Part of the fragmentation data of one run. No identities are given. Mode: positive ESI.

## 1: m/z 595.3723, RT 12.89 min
97.0511|86
119.0670|54
122.0766|58
211.1017|63
226.9135|82
262.2132|62
283.1183|263
285.0989|48
311.1467|137
312.1463|90
322.2122|54
337.0449|145
364.1449|49
365.0654|47
457.9169|49
578.4908|57
579.4156|51
593.4119|999

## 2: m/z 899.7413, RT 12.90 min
133.1018|116
175.1537|68
177.1285|97
283.2913|140
291.2975|96
309.3131|666
310.3180|329
513.4485|442
514.4516|131
557.4747|249
558.4884|132
645.5414|73
896.7748|121
896.8396|380
897.7018|98
897.7767|283
897.8322|410
899.7462|999

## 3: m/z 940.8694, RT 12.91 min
239.1794|66
249.1853|67
283.2935|999
284.2930|84
285.3034|74
309.3143|731
413.4274|66
441.4120|70
444.3468|68
513.4643|76
514.4567|70
557.4864|148
681.6387|74
902.2284|78
905.2020|169
937.7862|118
937.8430|110
940.8650|460

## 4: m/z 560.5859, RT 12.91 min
87.9848|67
97.0828|46
135.0133|46
142.1360|40
172.0619|42
173.1899|45
255.2586|999
256.2631|118
261.1297|51
283.2982|51
284.3004|38
286.2901|38
309.3072|61
325.2321|137
557.5226|45
558.5018|37

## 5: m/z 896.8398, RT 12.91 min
117.1027|66
149.1102|138
161.1363|64
177.1313|117
177.1515|86
283.2939|483
284.2984|99
291.2968|70
309.3123|999
310.3179|140
353.3405|62
513.4465|256
514.4515|57
557.4902|245
893.1806|77
893.7789|63
894.8179|77
896.8339|214

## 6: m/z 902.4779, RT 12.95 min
149.0747|93
293.0920|130
309.2279|994
310.2391|124
335.2392|97
441.2852|85
513.3104|468
514.3178|139
515.3209|124
557.3262|307
838.5247|94
898.5980|95
899.5020|609
899.6027|127
900.0063|794
900.4973|383
900.6109|126
902.4772|999

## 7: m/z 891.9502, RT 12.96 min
167.1170|123
197.0492|114
283.2162|598
441.1913|123
444.2160|124
513.3176|154
557.3268|128
559.3946|109
575.4187|254
856.5677|108
887.4894|161
888.4824|294
888.9793|578
889.4762|999
889.5441|225
889.6248|107
889.9701|895
891.9483|347

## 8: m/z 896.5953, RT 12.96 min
133.0650|57
177.0853|58
249.0685|119
283.2168|509
284.2173|70
291.2197|66
293.0923|151
309.2280|999
310.2285|150
353.2523|56
513.3063|145
514.3149|62
557.3306|205
558.3467|73
838.5078|53
893.5437|61
894.5090|59
896.5906|310

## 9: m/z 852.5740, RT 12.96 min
107.0648|55
175.1115|79
183.1816|57
227.1037|130
283.2172|999
284.2185|358
337.0505|177
373.1268|55
415.2809|56
566.3349|105
567.3628|90
725.4676|62
807.8588|78
848.5295|75
849.5084|64
849.5485|134
850.5557|182
852.5778|211

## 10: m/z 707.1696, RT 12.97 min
256.1967|39
269.2026|55
279.1125|47
283.2159|47
343.1651|35
361.1805|44
365.0765|999
365.1328|32
366.0813|240
379.1833|44
380.1877|35
421.2293|33
641.3600|33
686.6876|62
687.0341|56
687.3572|34
704.4380|31
705.4474|133

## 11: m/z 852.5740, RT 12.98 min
158.9359|50
179.0770|58
181.1598|52
185.0852|57
211.1186|54
227.0933|65
283.2152|999
284.2189|249
337.0606|91
365.0760|45
411.0915|50
513.2860|46
539.3909|54
565.3314|80
849.5137|67
849.5656|140
850.5609|106
852.5768|378

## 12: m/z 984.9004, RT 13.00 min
89.0663|88
101.0742|104
149.1487|88
215.1656|115
231.1663|94
249.1744|83
271.2339|78
281.2469|77
283.2937|999
283.3517|77
487.3563|79
543.3760|99
647.1533|77
969.8946|83
981.8183|145
981.8978|104
982.8719|118
984.9011|693

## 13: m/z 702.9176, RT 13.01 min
115.0981|96
117.1041|100
163.0954|94
226.9750|162
307.2975|532
308.2976|220
309.3171|135
365.1769|999
408.3035|154
466.3531|95
506.3852|108
516.8977|145
561.4175|126
632.5117|97
665.5869|95
677.5099|200
699.6370|108
700.6258|109

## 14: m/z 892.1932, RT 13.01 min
96.1032|153
123.0997|130
227.1893|178
283.2915|315
284.2999|158
285.2340|178
309.3130|185
338.7704|141
421.2895|139
513.4484|175
539.4919|146
575.5647|146
888.8237|183
889.2128|999
889.7070|909
889.8411|256
890.2145|566
892.1923|870

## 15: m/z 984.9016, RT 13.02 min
111.1308|61
117.1005|65
177.1331|101
251.1546|63
271.2979|69
283.2938|999
284.2925|246
285.3062|61
315.3188|73
327.3230|132
413.4482|79
456.2927|71
457.4074|65
557.4676|60
980.8282|63
981.7903|77
981.8239|104
984.9008|538

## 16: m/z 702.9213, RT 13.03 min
115.0897|183
163.0919|123
175.1496|145
186.1413|112
215.1677|120
233.1994|214
307.2948|469
312.3261|178
365.1754|999
408.3040|125
437.8345|112
445.3321|123
447.3572|151
503.3712|247
505.3866|204
699.6251|206
700.6194|121
700.7083|187

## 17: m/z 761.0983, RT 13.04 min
115.0562|348
117.0716|934
157.0968|374
175.1029|624
215.1118|299
233.1364|999
273.1491|313
291.1671|392
302.1595|375
389.1905|425
409.1993|347
447.2233|315
505.2561|769
525.2606|295
621.3134|457
679.3476|351
737.3859|294
759.4518|347

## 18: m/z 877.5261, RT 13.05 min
97.0857|76
121.0809|64
133.0617|80
145.0816|80
233.1351|62
265.2118|59
309.2269|999
310.2292|301
311.2513|94
337.0488|82
513.3105|79
514.3121|76
557.3254|226
637.3984|61
874.5536|90
875.5293|83
875.5903|91
877.5351|562

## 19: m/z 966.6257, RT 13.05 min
87.0300|64
111.0929|71
131.0894|61
166.0713|62
226.9028|59
271.3379|84
293.0934|70
309.2261|999
310.2305|163
513.3163|88
519.2452|56
558.3553|60
599.3687|57
795.4460|57
838.5071|93
963.5612|170
963.6315|61
966.6212|383

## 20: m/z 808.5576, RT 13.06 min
95.0750|78
117.0726|71
161.0677|71
175.0841|78
178.0649|82
224.1152|71
279.1818|73
283.2161|999
284.2195|253
337.0458|85
505.2966|67
521.2681|79
524.2222|68
561.7833|73
737.3713|105
805.4413|80
806.4760|139
808.5571|437

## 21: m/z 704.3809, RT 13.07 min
115.0551|48
117.0742|55
175.1046|40
186.0929|44
197.0856|44
226.9137|50
233.1384|50
307.2106|68
311.2390|35
365.0749|999
366.0800|135
387.1702|38
389.1899|52
447.2158|40
561.2603|37
619.3052|35
701.4176|91
702.3998|50

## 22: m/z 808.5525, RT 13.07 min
123.0998|87
125.0752|62
132.0658|52
188.1242|61
190.1390|68
211.0651|53
265.1074|66
266.1741|57
283.2162|999
284.2231|63
309.1050|57
429.2361|106
513.2613|53
767.4890|57
805.5250|60
806.4213|72
806.4962|78
808.5502|384

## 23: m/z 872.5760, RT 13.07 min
119.0658|62
149.0717|95
173.0656|62
191.1092|62
217.1537|60
249.0694|48
277.1639|66
283.2124|93
284.2187|65
308.1742|50
309.2271|999
310.2280|194
869.4407|349
869.5396|118
869.9384|452
870.4413|357
870.9493|190
872.5811|196

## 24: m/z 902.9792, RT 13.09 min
177.0834|68
249.0693|92
293.0879|76
309.2283|999
310.2312|316
335.2420|43
353.2469|76
364.1942|52
513.3104|383
514.3148|112
557.3290|223
558.3397|61
899.4984|725
899.6021|61
900.0023|575
900.5025|528
901.0013|345
902.9801|691

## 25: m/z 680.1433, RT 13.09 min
115.0568|25
117.0714|30
175.1055|41
233.1355|14
243.0616|11
337.0486|337
338.0515|79
365.0759|999
366.0789|187
367.0836|35
389.1861|12
438.2152|12
447.2175|47
448.2204|12
505.2509|42
554.7828|12
563.2839|28
621.3243|33

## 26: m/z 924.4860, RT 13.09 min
133.0596|67
226.9113|60
289.1089|66
309.2293|524
310.2317|142
513.3107|236
515.3121|77
557.3318|79
558.3298|119
913.0059|66
921.5153|350
921.6012|95
921.8631|999
922.0126|567
922.5300|311
922.5964|391
922.8647|322
924.4839|451

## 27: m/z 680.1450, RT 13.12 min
117.0715|20
157.0974|17
337.0502|420
338.0518|73
365.0755|999
366.0795|196
367.0805|29
389.1870|11
447.2182|22
505.2555|38
563.2880|13
621.3177|19

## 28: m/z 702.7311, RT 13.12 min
115.0591|158
117.0722|414
157.0965|303
163.0489|292
175.1032|353
215.1127|228
233.1376|288
291.1713|238
365.0759|999
430.8464|158
438.2158|158
447.2208|213
496.2497|172
505.2523|237
563.2900|161
621.3148|242
679.3536|171
699.4386|154

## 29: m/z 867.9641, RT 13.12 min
177.0867|96
226.9147|99
249.0702|168
283.2188|999
284.2197|189
285.2187|105
309.2298|126
513.3118|369
514.3107|269
557.3303|284
558.3327|121
689.3778|114
864.5045|296
864.9902|516
865.4888|561
865.5491|401
865.9904|126
867.9705|555

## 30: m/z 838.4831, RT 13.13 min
115.0583|360
117.0723|439
157.0982|603
175.1007|510
233.1356|999
291.1683|516
309.2290|710
331.1692|364
430.8496|410
498.8199|471
525.2681|434
563.2802|402
621.3160|451
699.8492|353
795.3996|369
834.5941|363
835.5604|493
836.5685|503

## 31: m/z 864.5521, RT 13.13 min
163.0936|54
283.2390|999
284.2479|128
293.1225|63
337.0744|109
367.2425|57
371.2859|75
402.2700|87
415.3001|107
459.3364|69
480.7961|75
513.3504|308
557.3717|163
558.3799|82
842.2060|82
861.5659|108
862.6387|57
864.5532|633

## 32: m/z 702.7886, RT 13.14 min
115.0648|252
117.0842|267
157.1085|191
163.0600|260
175.1215|243
186.1081|201
226.9321|259
233.1539|294
273.1624|182
307.2379|256
362.8972|243
365.1036|999
389.2169|178
430.8759|257
447.2539|308
505.2922|240
563.3268|211
621.3724|290

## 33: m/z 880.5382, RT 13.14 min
226.9308|153
227.1654|104
293.1176|108
309.2504|784
310.2579|183
323.2013|126
337.0803|203
338.0786|162
408.7865|118
427.2640|106
557.3702|130
559.3958|128
621.4335|116
877.5987|929
878.0096|125
878.0635|463
878.5911|414
878.6545|999

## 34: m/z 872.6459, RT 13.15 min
102.0622|85
111.0788|93
149.0518|85
151.0980|139
153.1137|102
226.9291|193
283.2378|104
298.9530|89
309.2525|999
310.2564|264
335.1623|85
337.0877|106
868.5367|78
869.5032|242
870.0004|284
870.5302|199
871.0220|88
872.6490|122

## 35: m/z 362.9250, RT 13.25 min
90.9764|254
105.0326|999
106.0386|109
123.9492|92
158.9641|275
163.0756|239
164.0752|63
165.0735|62
217.0926|73
236.1176|81
237.1203|78
242.1252|64
243.0981|74
259.1300|95
285.1212|87
319.1598|185
320.1465|65
335.1779|75

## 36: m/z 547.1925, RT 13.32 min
184.9378|10
220.9393|14
231.8961|12
233.0771|128
273.9463|14
276.8796|12
292.8925|12
307.1530|12
335.2119|14
337.1031|999
338.1064|135
338.1797|11
339.1171|24
359.8022|13
372.9814|11
408.8449|14
450.9386|11
506.2342|13

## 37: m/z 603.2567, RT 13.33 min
137.1285|58
161.0038|44
164.9194|35
261.1085|206
262.9250|38
291.1220|44
337.1069|77
338.0991|90
365.1344|999
365.3879|41
366.1396|411
367.1362|83
369.1858|38
408.7759|58
413.8815|40
448.7979|40
526.6595|34

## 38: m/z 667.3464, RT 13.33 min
103.0398|65
176.9610|53
244.1104|48
280.8888|60
282.0366|48
310.8653|69
325.1950|462
326.2062|56
329.2431|49
337.1057|173
338.1234|57
351.1129|63
353.0796|273
365.1355|999
366.1391|197
367.1422|78
509.7730|56
663.5012|57

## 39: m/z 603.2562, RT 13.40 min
158.9318|51
199.0277|59
232.0627|45
243.1030|45
256.9037|48
261.1053|251
265.1878|59
293.1413|50
337.1106|197
365.1366|999
365.2204|48
411.1359|45
434.8014|50
454.8265|48
456.8600|49
472.1721|48
508.7534|47
557.3279|45

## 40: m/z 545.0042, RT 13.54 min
149.0582|131
215.0266|34
233.0749|64
234.0840|36
254.0194|36
311.8412|38
337.1033|999
338.1042|83
356.3506|31
366.7612|30
390.0944|34
392.1041|29
399.0691|232
415.1025|34
417.0899|106
419.0805|56
453.9604|28
527.7310|30

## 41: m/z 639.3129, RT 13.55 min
249.0514|33
253.0152|44
258.7835|32
324.7056|33
325.1976|999
326.1982|205
337.1047|621
338.1053|275
349.8577|50
365.1379|40
366.1427|35
428.0958|33
501.3188|57
535.1422|40
550.7568|35
555.3668|41
556.8078|37
618.6690|42

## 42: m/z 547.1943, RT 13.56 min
113.9606|25
133.9703|71
151.9811|28
202.9830|25
215.0238|53
233.0788|205
234.0840|26
322.8618|32
337.1031|999
338.1080|241
339.1090|32
383.0970|31
389.0846|27
399.0732|82
400.0762|57
403.0546|28
417.0800|37
509.9659|29

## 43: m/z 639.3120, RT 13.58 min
149.9418|38
232.9236|37
269.1337|42
325.1976|999
326.1996|279
337.1029|718
337.2635|32
338.1139|185
354.2365|31
366.1286|62
399.4245|37
483.7297|41
527.4329|32
530.6814|44
537.2554|46
578.7612|34
613.1266|43
635.8742|38

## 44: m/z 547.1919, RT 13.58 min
115.9565|24
129.9797|18
149.0596|18
151.9864|21
208.9813|24
215.0204|38
233.0776|147
234.0807|18
285.0636|35
337.0593|23
337.1039|999
338.1076|153
338.1484|21
339.1036|30
370.8826|20
399.0770|46
417.0898|34
449.9637|20

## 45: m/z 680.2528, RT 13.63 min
243.0942|16
337.0553|16
337.1044|540
338.1084|106
339.1096|20
365.1341|999
366.1369|208
366.3025|11
367.1390|56

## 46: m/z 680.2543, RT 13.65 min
149.0593|10
336.2128|10
337.1047|569
338.1058|107
339.1092|17
365.0890|16
365.1346|999
366.1395|231
367.1530|15
388.0710|11

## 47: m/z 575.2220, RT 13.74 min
149.0503|41
174.1642|34
233.0723|78
253.0150|74
260.0953|35
261.1080|307
262.1115|50
262.1521|39
262.1736|55
262.9790|38
337.1031|999
338.1053|320
365.1374|638
366.1402|97
402.9321|35
419.7043|40
482.7263|48
510.4650|40

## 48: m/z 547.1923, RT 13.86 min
164.9210|26
233.0758|164
234.0791|31
238.9998|20
253.0100|15
285.0744|14
337.1026|999
338.1064|232
339.1101|15
380.9188|27
404.8091|15
426.6898|20
433.4839|16
442.9906|18
449.0381|20
461.0097|18
473.1106|20
492.7832|15

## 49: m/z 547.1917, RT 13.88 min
164.0787|17
204.9977|21
233.0776|129
234.0808|34
261.1089|21
262.1213|16
281.1152|18
314.8223|17
326.7242|17
337.1041|999
338.1064|306
339.1067|33
416.9793|22
457.1998|29
457.8393|16
458.9836|16
467.7402|18
474.9387|17

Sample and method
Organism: Homo sapiens
Acquired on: maXis
Study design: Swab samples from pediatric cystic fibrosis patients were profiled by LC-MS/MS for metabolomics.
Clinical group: pediatric cystic fibrosis
Method: maXis LC-MS/MS
Title: Pediatric CF samples
Tags: Cystic fibrosis, pediatric
